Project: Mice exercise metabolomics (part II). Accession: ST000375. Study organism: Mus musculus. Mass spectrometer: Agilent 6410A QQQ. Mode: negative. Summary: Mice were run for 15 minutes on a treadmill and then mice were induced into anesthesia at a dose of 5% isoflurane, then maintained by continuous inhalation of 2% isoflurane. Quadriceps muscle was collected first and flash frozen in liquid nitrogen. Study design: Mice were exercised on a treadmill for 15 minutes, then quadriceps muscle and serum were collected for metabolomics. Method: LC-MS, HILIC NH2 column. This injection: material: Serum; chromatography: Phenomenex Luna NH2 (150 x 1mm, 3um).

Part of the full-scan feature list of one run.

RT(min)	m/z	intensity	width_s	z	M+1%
27.06	489.285	2.6e3	31	-	-
27.07	249.036	5.6e3	11	-	-
27.07	209.941	2.8e3	27	-	-
27.09	255.240	8.4e3	18	1	23
27.11	980.017	5.4e4	383	-	-
27.11	175.050	2.0e4	27	-	-
27.11	955.973	2.0e4	382	-	-
27.11	982.015	3.1e3	383	-	-
27.12	210.938	9.9e3	28	-	-
27.12	805.988	4.9e3	81	1	20
27.12	325.026	2.6e3	23	-	-
27.19	174.967	2.5e3	4	-	-
27.21	207.081	1.5e4	4	-	-
27.21	210.944	1.0e4	4	-	-
27.22	136.947	3.3e3	4	-	-
27.26	119.032	3.5e3	151	-	-
27.27	210.937	9.4e3	6	-	-
27.27	257.825	2.5e3	44	-	-
27.27	209.941	2.5e3	12	-	-
27.29	232.930	2.2e4	6	1	17
27.29	364.895	2.8e3	89	-	-
27.29	283.269	2.7e3	5	-	-
27.29	261.062	2.3e3	6	-	-
27.31	286.918	1.3e4	98	-	-
27.31	255.240	5.3e3	18	1	24
27.31	255.829	2.6e3	49	-	-
27.32	154.953	9.9e3	98	1	14
27.32	310.910	2.4e3	23	-	-
27.34	232.933	2.1e4	19	-	-
27.34	194.912	2.5e3	6	-	-
27.39	336.907	2.7e3	11	-	-
27.39	287.920	2.6e3	16	-	-
27.42	288.915	6.6e3	99	-	-
27.42	312.913	3.1e3	52	-	-
27.42	176.052	2.9e3	32	-	-
27.46	234.928	3.4e3	75	-	-
27.46	292.898	2.9e3	37	-	-
27.46	194.914	2.5e3	13	-	-
27.47	210.940	9.8e3	12	-	-
27.47	258.930	4.5e3	14	-	-
27.49	233.929	3.4e3	10	-	-
27.51	249.044	4.7e3	35	-	-
27.54	194.911	3.0e3	27	-	-
27.54	283.268	2.6e3	11	-	-
27.57	210.938	9.6e3	27	-	-
27.57	325.025	2.5e3	25	-	-
27.57	136.942	2.5e3	30	-	-
27.59	336.904	3.1e3	141	-	-
27.61	258.927	4.2e3	38	-	-
27.71	330.925	2.3e3	80	-	-
27.74	207.074	1.4e4	21	-	-
27.81	207.077	1.4e4	14	-	-
27.81	285.105	2.8e3	61	-	-
27.84	283.271	2.8e3	38	-	-
27.92	210.937	8.3e3	59	-	-
27.96	249.043	4.5e3	17	-	-
27.97	176.052	2.9e3	7	-	-
27.99	232.931	1.8e4	6	-	-
28.06	134.900	2.3e3	75	-	-
28.09	232.929	1.7e4	8	-	-
28.11	255.236	5.6e3	15	-	-
28.24	232.930	1.7e4	29	-	-
28.34	207.075	1.5e4	59	-	-
28.34	233.929	3.0e3	48	-	-
28.61	234.928	2.5e3	8	-	-
28.67	193.060	2.3e3	71	1	17
28.74	258.926	4.1e3	84	-	-
28.76	175.049	2.3e4	87	1	14
28.76	172.962	1.1e4	8	-	-
28.76	194.911	3.5e3	45	-	-
28.79	248.978	4.1e3	55	-	-
28.84	233.928	2.6e3	8	-	-
28.87	255.239	6.7e3	87	-	-
28.87	261.063	3.5e3	95	-	-
28.87	265.153	2.3e3	9	-	-
28.96	286.916	9.8e3	20	-	-
28.96	234.927	2.5e3	74	-	-
28.97	208.938	1.6e4	37	-	-
28.97	232.928	1.4e4	56	-	-
28.99	208.075	2.5e3	34	-	-
29.02	283.267	3.4e3	12	-	-
29.06	261.059	3.2e3	10	-	-
29.07	172.963	1.1e4	28	-	-
29.12	194.910	3.3e3	103	-	-
29.19	154.951	5.4e3	37	-	-
29.19	249.042	5.0e3	39	1	19
29.21	286.916	9.1e3	23	-	-
29.26	233.929	2.4e3	33	-	-
29.27	312.912	2.7e3	33	-	-
29.36	176.050	3.3e3	37	-	-
29.37	285.105	3.4e3	49	-	-
29.39	265.151	2.3e3	31	-	-
29.42	982.014	3.0e3	143	-	-
29.47	193.059	2.7e3	85	-	-
29.56	255.237	7.3e3	102	-	-
29.59	172.964	9.3e3	5	-	-
29.62	175.050	2.3e4	7	-	-
29.62	154.954	4.5e3	7	-	-
29.67	261.063	3.3e3	7	-	-
29.69	154.951	4.5e3	111	1	17
29.69	312.915	2.3e3	14	-	-
29.72	172.962	9.5e3	130	-	-
29.74	232.931	1.3e4	31	-	-
29.76	249.041	5.1e3	31	-	-
29.79	261.061	3.7e3	75	-	-
29.79	176.051	3.2e3	29	-	-
29.87	175.047	2.3e4	44	-	-
29.87	248.977	5.5e3	63	-	-
29.87	283.269	3.9e3	100	-	-
29.91	285.107	3.6e3	26	-	-
29.97	210.936	6.8e3	66	-	-
29.99	247.046	1.2e4	9	1	12
30.04	258.925	3.7e3	162	-	-
30.06	248.976	5.8e3	19	-	-
30.24	176.048	3.2e3	17	-	-
30.27	232.928	1.2e4	264	-	-
30.39	249.040	5.0e3	9	1	16
30.39	193.057	2.5e3	44	-	-
30.52	247.046	1.3e4	28	-	-
30.65	176.050	3.1e3	91	-	-
30.74	248.976	6.1e3	25	-	-
30.79	283.270	3.7e3	13	-	-
30.82	248.979	5.7e3	15	-	-
30.89	208.078	2.3e3	11	-	-
30.92	285.104	3.6e3	97	-	-
31.02	210.936	6.4e3	97	-	-
31.15	175.047	2.3e4	108	-	-
31.22	255.238	7.4e3	7	1	19
31.25	312.911	2.4e3	285	-	-
31.30	283.268	3.7e3	64	-	-
31.32	193.059	2.6e3	58	-	-
31.35	119.034	3.1e3	125	-	-
31.40	208.075	2.3e3	71	-	-
31.49	261.060	3.9e3	88	-	-
31.65	286.918	7.3e3	11	-	-
31.69	285.106	3.4e3	11	-	-
31.74	208.075	2.3e3	46	-	-
31.77	176.048	3.2e3	57	-	-
31.82	283.267	3.7e3	9	-	-
31.97	157.126	3.0e3	270	-	-
32.04	154.950	3.6e3	67	-	-
32.25	248.976	7.3e3	214	-	-
32.37	208.074	2.3e3	18	-	-
32.44	210.935	6.1e3	136	-	-
32.47	247.045	1.4e4	114	-	-
32.59	255.237	7.6e3	110	-	-
32.62	285.104	3.8e3	62	1	27
32.62	154.950	3.5e3	113	-	-
32.64	261.060	4.7e3	68	-	-
32.82	172.961	7.7e3	169	-	-
32.95	207.073	1.6e4	346	-	-
33.04	208.074	2.6e3	104	-	-
33.20	285.102	3.8e3	10	-	-
33.20	193.057	2.8e3	97	-	-
33.35	208.937	1.3e4	113	-	-
33.39	247.044	1.6e4	119	-	-
33.55	1040.037	2.3e3	30	-	-
33.94	176.048	3.2e3	136	-	-
33.97	285.104	4.6e3	119	-	-
34.40	288.914	2.8e3	12	-	-
